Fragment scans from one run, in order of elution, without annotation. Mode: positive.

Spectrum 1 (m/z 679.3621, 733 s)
strong (>30%): 661.6113 662.4822 549.3431 660.8814 619.3920
medium (5-30%): 623.6015 621.5510 435.3415 561.2852 605.5580 533.4589 593.1304 349.2827 453.3411 251.2102 421.2463 407.1971 378.8763 507.4029 477.5546 393.2415 319.1244

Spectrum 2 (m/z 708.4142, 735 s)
strong (>30%): 621.4396 690.5942 691.5283
medium (5-30%): 620.6771 578.4340 648.4698 463.3742 649.4483 622.5083 673.4741 448.3951 525.3909 577.5254 464.2570 619.5040 634.4578 519.2023 650.6215 631.6134 271.8550 647.0381 655.5063

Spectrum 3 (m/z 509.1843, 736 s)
strong (>30%): 453.1695
medium (5-30%): 223.0877 279.1520
weak (<5%): 397.0970 453.9826 297.1438 241.0847

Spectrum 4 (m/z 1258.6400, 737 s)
strong (>30%): 673.4586 1128.0864 352.0226 957.6753 475.1023 1239.9924 393.4275 637.4129 795.8011 628.2521 748.5707 970.7617 1198.9337 381.3493 948.5927 958.6380 687.7366
medium (5-30%): 897.3873 1170.7699

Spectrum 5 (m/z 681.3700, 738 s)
strong (>30%): 622.3854 621.3921
medium (5-30%): 663.5388 639.4017 551.3559 475.1201 263.2561 662.7430 620.7182 437.2278 365.2494 493.2363 481.3721 523.3618 593.4636 393.2130 518.7801 423.2912 565.2368 381.2639 435.1968 449.4341

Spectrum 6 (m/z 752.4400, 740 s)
strong (>30%): 734.6883 621.4930 622.5004 735.5767 743.7492 694.5920 564.0907 692.6873 691.7156
medium (5-30%): 717.6830 620.4721 508.4194 664.1889 693.5662 450.3248 576.1798 733.6518 732.4628 676.4240 742.7327 283.2289 580.3317

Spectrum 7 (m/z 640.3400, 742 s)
strong (>30%): 623.4426
medium (5-30%): 584.2663 622.3693 434.1801 582.3180 580.4299 433.1998
weak (<5%): 605.4056 510.3027 341.3060 596.3127 581.2275 583.3293 631.7736 467.3029 368.2299 552.2762 370.2797 387.3169 425.2375 395.3419 369.2794

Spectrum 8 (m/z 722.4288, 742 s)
strong (>30%): 705.5643 704.6581
medium (5-30%): 662.5101 592.3627 687.5543 621.4927 661.5582 703.5811 663.4913 664.5667 591.4808 619.3660 608.4733 490.4774 679.2050 403.3602 291.3352 602.2230 475.4845 549.3874 404.4033 419.3064

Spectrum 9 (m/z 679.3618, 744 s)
strong (>30%): 661.3735 662.4258 619.4907 549.3617 657.2627 581.2183 187.1819 317.2274 565.3436 419.3283 491.3481
medium (5-30%): 335.2292 395.3351 463.3037 621.4252 170.0240 195.2316 513.2591 367.2037 616.6034 664.3682 591.4306

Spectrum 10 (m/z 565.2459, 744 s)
strong (>30%): 509.1591
medium (5-30%): 335.1494 271.1849 453.0998
weak (<5%): 279.0672 241.2520 215.1202 547.3998 243.2013 159.0965 223.0618 510.1265

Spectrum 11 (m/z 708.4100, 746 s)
strong (>30%): 691.4814 690.5099 578.2548 621.3633
medium (5-30%): 648.3733 673.3848 649.8964 664.4075 587.2274 561.2749 619.4860 650.5863 460.9397 503.4515 610.2184 634.3552 363.9076 391.1195 494.1944 478.3798 348.9342 645.4087

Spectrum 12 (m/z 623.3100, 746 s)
strong (>30%): 623.3155 434.1566 433.1532
medium (5-30%): 435.1591 147.1166 244.9969 377.0901 378.0939
weak (<5%): 148.1200 321.0280 295.1080 296.1121 239.0470 189.1633 566.2495 223.0518 190.1660 322.0308 510.1898 280.1179 246.0022 279.1141

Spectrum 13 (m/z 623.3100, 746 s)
strong (>30%): 567.2784 566.3162
medium (5-30%): 511.2168 510.2545 336.1897 272.2213 434.2372 337.1757 335.2026 271.2146 565.3863 242.2180 241.2576 273.2292
weak (<5%): 433.1399 509.2375 243.2178 279.0859 280.1211 605.4271 454.1856 215.1831

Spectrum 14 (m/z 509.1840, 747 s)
strong (>30%): 453.1526
medium (5-30%): 223.0367 279.0993 491.3978
weak (<5%): 397.0668 449.1228 490.5410 451.4191 492.2968 435.3556 453.9955 297.1592 379.3009 251.0604 241.1491 447.3706 473.4142 377.1679 395.1648

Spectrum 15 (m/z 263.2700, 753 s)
strong (>30%): 132.1381
medium (5-30%): 104.9921 245.1529
weak (<5%): 123.0802 245.2254 245.1165 245.1895 137.0959 217.1579 123.1165 121.1010 203.1068 146.1542 217.1219 205.1213 205.0848 227.1433 109.1009 109.0642 221.1167 147.1167 189.1268

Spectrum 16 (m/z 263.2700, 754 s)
strong (>30%): 132.1243
medium (5-30%): 245.1596
weak (<5%): 146.1514 217.1542 205.1671 203.0748 221.1411 227.2437 123.1103 151.0620

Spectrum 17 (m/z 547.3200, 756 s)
strong (>30%): 529.4924 530.4153
medium (5-30%): 528.5712 417.3153 487.3261 489.3484 459.3683 538.5875 512.4109 511.3336 503.2827 485.5023 473.3980 501.5040 303.0977 415.3538 359.2794 319.2621 375.3001
weak (<5%): 471.2694 309.2841 403.2628

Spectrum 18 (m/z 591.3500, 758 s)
strong (>30%): 573.4991 574.4265 461.2779 531.3845
medium (5-30%): 533.4409 572.7518 503.3386 547.3015 515.4445 403.3969 555.3255 556.4398 582.6003 517.4454 459.3949 421.3152 559.5245 309.2150 329.2640 541.5907 433.3112 530.4116

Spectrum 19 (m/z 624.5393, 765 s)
strong (>30%): 467.3671 327.2216
medium (5-30%): 607.5380 273.2285 177.1137 133.0632 221.1296
weak (<5%): 606.4938 283.1877 265.1407 141.1416 239.1632 309.2283 423.3726 564.3823 589.4739 566.4371 223.1697 615.4312 379.3923

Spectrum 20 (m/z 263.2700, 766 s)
strong (>30%): 132.1380
medium (5-30%): 104.9919 245.1526
weak (<5%): 245.2263 245.1161 217.1583 203.1059 137.0962 217.1220 245.1892 123.0800 109.1007 146.1537 205.0842 175.1107 227.1423 121.1009 221.1170 123.1167 205.1206 95.0850 203.1423

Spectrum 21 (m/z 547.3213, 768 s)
strong (>30%): 529.4708 530.3758 528.5707
medium (5-30%): 417.2385 487.2545 489.2905 471.3310 485.2993 459.3858 512.4286 538.5855 511.5984 503.4253 295.2775 473.3477 435.3732 309.2049 488.2213 343.1982 433.4015 375.3539 431.2230

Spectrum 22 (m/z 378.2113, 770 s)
strong (>30%): 360.1198 361.1300 99.0837 97.0668 157.1367 111.1374
medium (5-30%): 113.0736 123.0389 248.0885 115.1001 141.1332 318.1570 142.1125 343.2691 101.0953 322.2743 332.2801 125.1312 109.0830 321.2230 320.2820 159.1225

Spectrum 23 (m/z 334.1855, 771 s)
strong (>30%): 317.1658 316.2242 101.1394
medium (5-30%): 171.1167 215.1479 157.1590 97.0298 169.1021 149.0853 299.1535 115.0791 167.0141 109.1283 113.1240 111.1116 274.0667 204.0452 141.1058 125.1455 202.9727 137.0631 276.1480

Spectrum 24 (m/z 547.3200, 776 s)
strong (>30%): 529.5373 528.6721 530.3750
medium (5-30%): 487.2832 417.2696 489.3841 503.3642 459.3157 511.4110 512.4095 501.4726 538.4920 389.3660 393.4066 403.3500 263.2617 485.5134 415.3007 361.3023
weak (<5%): 433.3261 283.2635 341.2903

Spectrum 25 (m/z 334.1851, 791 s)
strong (>30%): 317.1225 316.2601 101.1028 115.0631
medium (5-30%): 215.2024 169.1836 157.0936 299.2750 113.1409 171.1134 109.1292 149.0840 99.0856 123.0927 204.0909 274.2241 167.1604 187.2065 131.1075 275.7539 111.0928 181.1446

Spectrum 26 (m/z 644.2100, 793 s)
strong (>30%): 595.1812 627.5838
medium (5-30%): 373.2116 609.3069 447.1507 371.1198 357.1303 594.1434 223.1425 626.5223 355.1451 372.2581 224.1038 635.8281 225.0317
weak (<5%): 514.4775 445.2179 579.2285 299.0625 625.8148 446.3066 356.1985

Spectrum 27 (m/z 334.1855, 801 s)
strong (>30%): 317.2126 316.2034
medium (5-30%): 169.0627 101.0914 99.1176 97.0792 171.1357 215.2049 109.0883 274.2389 157.1101 115.1301 149.1021 299.2134 111.1014 167.1024 204.0607 306.3816 123.1298 292.3618 289.2449 131.0836

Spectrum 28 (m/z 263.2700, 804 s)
strong (>30%): 132.1380
medium (5-30%): 104.9920 245.1531
weak (<5%): 245.2258 123.0800 245.1174 203.1063 137.0958 217.1585 146.1535 109.1010 217.1210 245.1892 123.1167 205.1223 227.1432 121.1011 175.1116 109.0647 205.0849 107.0851 221.1174

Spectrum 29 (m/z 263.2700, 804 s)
strong (>30%): 132.0976
medium (5-30%): 245.1723
weak (<5%): 217.1543 146.1686 205.1359 227.1838 221.0870 203.1506 167.1975

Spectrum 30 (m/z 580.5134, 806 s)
strong (>30%): 423.3055 562.4632 283.1581
medium (5-30%): 563.4497 184.0450 273.1867 177.0560
weak (<5%): 561.7939 133.0168 221.0970 265.1433 141.1295 229.2632 195.0248 239.0978

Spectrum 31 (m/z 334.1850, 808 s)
strong (>30%): 317.1255 316.2194
medium (5-30%): 171.0974 115.1316 149.1725 99.1283 274.2425 111.0958 113.1382 169.1836 157.1804 109.1497 215.1597 299.1397 123.1475 131.0262 204.2126 167.1018 257.0831 253.2379 143.1355 302.1742

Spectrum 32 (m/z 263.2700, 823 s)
strong (>30%): 132.1381
medium (5-30%): 104.9920 245.1528
weak (<5%): 245.2262 245.1164 123.0800 137.0958 217.1588 245.1900 146.1542 217.1224 151.0756 205.0843 227.1422 203.1058 121.1010 109.1009 175.1108 123.1172 113.0597 151.1116 95.0850

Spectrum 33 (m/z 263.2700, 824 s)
strong (>30%): 132.1185
medium (5-30%): 245.1411
weak (<5%): 217.1680 203.1727 205.1555 227.2227 246.0719 167.1832 151.1042

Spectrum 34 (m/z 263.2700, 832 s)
strong (>30%): 132.1381
medium (5-30%): 104.9920 245.1529
weak (<5%): 245.2259 245.1165 123.0801 245.1898 217.1220 137.0962 121.1012 146.1534 217.1584 221.1171 203.1063 109.1008 227.1417 175.1123 205.0852 205.1212 151.0752 149.1326 123.1165

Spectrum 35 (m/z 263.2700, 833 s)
strong (>30%): 132.0909
medium (5-30%): 245.2015
weak (<5%): 203.1044 217.1066 205.1787 235.2408 123.1492 246.1635 227.2070 137.1724

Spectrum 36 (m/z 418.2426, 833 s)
strong (>30%): 275.0904 127.1074 401.2381
medium (5-30%): 293.1144 402.2512 85.0999 149.0770 359.2257 363.1756 261.2101 289.1812 384.3132 383.3699 361.2484
weak (<5%): 375.2417 307.2752 319.1056 277.3034 373.2934 341.9810 345.3063 279.3018

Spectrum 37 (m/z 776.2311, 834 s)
strong (>30%): 355.0693
medium (5-30%): 341.0175 359.0277 285.0089 281.0504 223.0630 299.0612 149.0447 184.0731 225.0427 429.0877 266.9983 415.0361 371.0976
weak (<5%): 221.0839 327.6562 147.0661 167.0549 372.7270 297.0793 264.2350 690.6909

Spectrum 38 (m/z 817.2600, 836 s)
strong (>30%): 496.3693 799.6498
medium (5-30%): 283.0115 757.3320 497.4395 687.4833 696.6885 184.1004 773.5022 798.6609 729.3412 705.4227 781.0996 515.4141 673.6279 800.8175 545.4918 557.5401 385.4064 547.3743 755.9717 441.1201

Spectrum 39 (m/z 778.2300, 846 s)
strong (>30%): 743.2163
medium (5-30%): 505.2169 760.6382 759.7242 447.1778 521.2955 718.5741 431.1808 503.1419 647.5455 648.5702 373.1194 504.2125 356.1701 371.1100 357.2312 372.1566 741.9600 717.3285 429.2023 389.2192
weak (<5%): 727.2346

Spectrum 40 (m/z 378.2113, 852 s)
strong (>30%): 360.3606 361.1525 99.1191 115.1014 97.1086 113.1042 157.1220
medium (5-30%): 248.2289 123.0963 101.0988 318.2669 359.3409 342.4164 111.1118 93.0969 327.3112 231.0930 320.3358 343.2740 139.1204 171.1776 295.1876

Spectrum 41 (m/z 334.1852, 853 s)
strong (>30%): 317.1806 316.2827 169.1667 97.0803
medium (5-30%): 171.1684 113.1393 157.0280 99.0850 274.2021 215.2003 299.2106 123.1434 167.0429 155.1334 149.0585 131.1475 125.0518 290.2215 305.9753 141.1084 267.1723 204.2231

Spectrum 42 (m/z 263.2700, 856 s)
strong (>30%): 132.1380
medium (5-30%): 104.9919 245.1529
weak (<5%): 245.2259 123.0800 245.1891 203.1060 245.1166 137.0956 217.1578 146.1539 205.0846 123.1167 227.1428 109.1007 217.1217 121.1012 205.1225 221.1164 111.0437 113.0593 203.1428

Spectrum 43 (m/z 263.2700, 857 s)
strong (>30%): 132.1325
medium (5-30%): 245.1986
weak (<5%): 146.1740 203.1189 221.2137 217.1750 123.1047 205.2004 167.1548 227.1657

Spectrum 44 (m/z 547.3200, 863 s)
strong (>30%): 529.4603 528.5717 530.3427 262.2247
medium (5-30%): 417.2726 487.1823 489.2890 459.2651 511.3166 512.3580 264.2820 503.1427 263.3224 501.4426 538.2261 433.1279 471.3507 415.2253 539.1281 447.3633 435.2181 516.5894

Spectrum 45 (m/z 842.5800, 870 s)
strong (>30%): 783.5875 825.6282 824.4022
medium (5-30%): 806.4828 467.2552 267.0632 782.8427 723.1807 830.5195 609.4390 274.2320 554.2908 789.5878 597.3447 438.2744 295.2846 409.1046 623.5266 392.1166 757.3699 369.3690 663.0410

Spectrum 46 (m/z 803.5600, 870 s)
strong (>30%): 219.1739 220.1773
medium (5-30%): 221.1803 184.0729
weak (<5%): 203.1428

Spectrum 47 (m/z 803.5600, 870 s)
strong (>30%): 219.1668 220.1719 786.3879
medium (5-30%): 221.1773 730.5287 784.9272 729.6161
weak (<5%): 204.2170 561.3251 203.1319 673.4672 618.4103 562.3109 617.2924 505.1965 743.4683 674.5371 728.3945 787.1836 506.2168 783.6811 560.4136

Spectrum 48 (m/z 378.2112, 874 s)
strong (>30%): 360.3033 361.2349 99.0221 115.0552 248.0807 157.0219
medium (5-30%): 97.0355 111.0592 318.0823 141.1348 123.1300 359.3615 113.1013 101.0749 155.0753 342.1129 343.2044 125.0838 231.0885 142.1873 320.2198 109.0789

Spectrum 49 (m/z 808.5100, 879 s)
strong (>30%): 589.3503 588.3223 370.1516
medium (5-30%): 590.3414 371.1583

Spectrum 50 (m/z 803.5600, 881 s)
strong (>30%): 219.1740 220.1775 184.0731
medium (5-30%): 221.1803
weak (<5%): 185.0770 655.7600 195.0991 109.8597 170.2191 289.1776 586.0085 144.9891 279.7098 298.3523

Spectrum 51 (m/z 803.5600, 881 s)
strong (>30%): 219.1667 786.5345 220.1559
medium (5-30%): 221.1767 730.4998 785.4370 729.3795 673.4446 203.1193
weak (<5%): 784.5746 562.3659 561.3726 204.1490 413.3211 184.0796 618.3447 505.3411 617.4282 743.6321 674.3999 205.2085 506.1010

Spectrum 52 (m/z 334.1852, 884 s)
strong (>30%): 317.1756 316.2428
medium (5-30%): 115.1573 157.1139 109.1102 171.1449 299.1432 113.1158 169.1406 274.2275 99.1289 167.0930 111.0671 215.1133 123.1163 149.1800 125.0756 131.1361 141.1266 271.2646 257.1578 267.2439

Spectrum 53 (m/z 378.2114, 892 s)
strong (>30%): 361.2291 360.2928 115.1382 99.1004 97.1097 113.1529 157.1220 318.2176 141.0859 111.0520
medium (5-30%): 248.2228 101.1020 343.1405 139.0945 320.1569 319.3401 195.1793 311.2623 251.2262 231.1363 342.3009 155.0996

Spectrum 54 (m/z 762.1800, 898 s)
strong (>30%): 745.2289 744.5782
medium (5-30%): 727.2175 743.4380 655.0533 631.3909
weak (<5%): 632.4503 184.0385 726.2712 702.4896 701.5239 505.0920 673.5015 518.3930 311.1954 578.9205 517.3370 704.3015 740.5488 711.2451 703.4685 575.2656

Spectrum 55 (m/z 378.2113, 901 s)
strong (>30%): 360.2727 361.2525 99.0609 157.1152 248.2216 97.0524 115.0552
medium (5-30%): 113.0222 111.1424 101.0850 123.1436 141.1386 343.2089 318.2444 155.1278 342.1627 336.9449 171.0580 359.3981 95.1014 319.3217 315.1833

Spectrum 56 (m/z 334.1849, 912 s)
strong (>30%): 317.1489 316.2155 101.0850
medium (5-30%): 299.1409 171.1588 97.0995 111.1390 169.1643 113.1347 109.0865 215.0755 115.0935 157.0236 155.1559 274.1996 184.9604 123.1131 167.1279 204.1756 149.0802 298.0858 131.0521

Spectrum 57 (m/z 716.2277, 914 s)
strong (>30%): 355.0691 237.0786 341.0167 359.0274
medium (5-30%): 285.0088 281.0503 299.0608 223.0634 429.0883 266.9988 149.0446 225.0421 221.0843
weak (<5%): 371.1017 311.0984 163.0594 297.0820 239.0953 207.0318 415.0339 167.0542 268.9765

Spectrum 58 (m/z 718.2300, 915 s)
strong (>30%): 669.2139 683.2745 431.1055
medium (5-30%): 447.1426 429.1246 668.3423 445.1917 430.1586 446.1747 373.0657 371.1362 653.1185 357.0939 355.0815 299.0920 372.1332 297.0686 700.5865
weak (<5%): 667.2645 682.6493 521.2527 281.1255

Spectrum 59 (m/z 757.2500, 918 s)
strong (>30%): 739.4777 627.3844 698.5362 697.6998
medium (5-30%): 669.4051 696.8184 738.5626 513.1666 184.1515 569.4683 683.5682 740.6031 626.5978 469.2847 721.4732 585.0524 411.2253 511.4697 267.1157 645.2659 383.2007 699.3522

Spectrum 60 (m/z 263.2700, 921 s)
strong (>30%): 132.1381
medium (5-30%): 104.9921 245.1532
weak (<5%): 245.2259 123.0802 217.1590 245.1169 146.1537 137.0961 175.1113 217.1212 245.1900 203.1067 205.0844 123.1166 109.1009 205.1219 121.1012 149.1323 109.0644 203.1429 113.0594

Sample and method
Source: Homo sapiens
Acquired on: LTQ Velos ETD
Study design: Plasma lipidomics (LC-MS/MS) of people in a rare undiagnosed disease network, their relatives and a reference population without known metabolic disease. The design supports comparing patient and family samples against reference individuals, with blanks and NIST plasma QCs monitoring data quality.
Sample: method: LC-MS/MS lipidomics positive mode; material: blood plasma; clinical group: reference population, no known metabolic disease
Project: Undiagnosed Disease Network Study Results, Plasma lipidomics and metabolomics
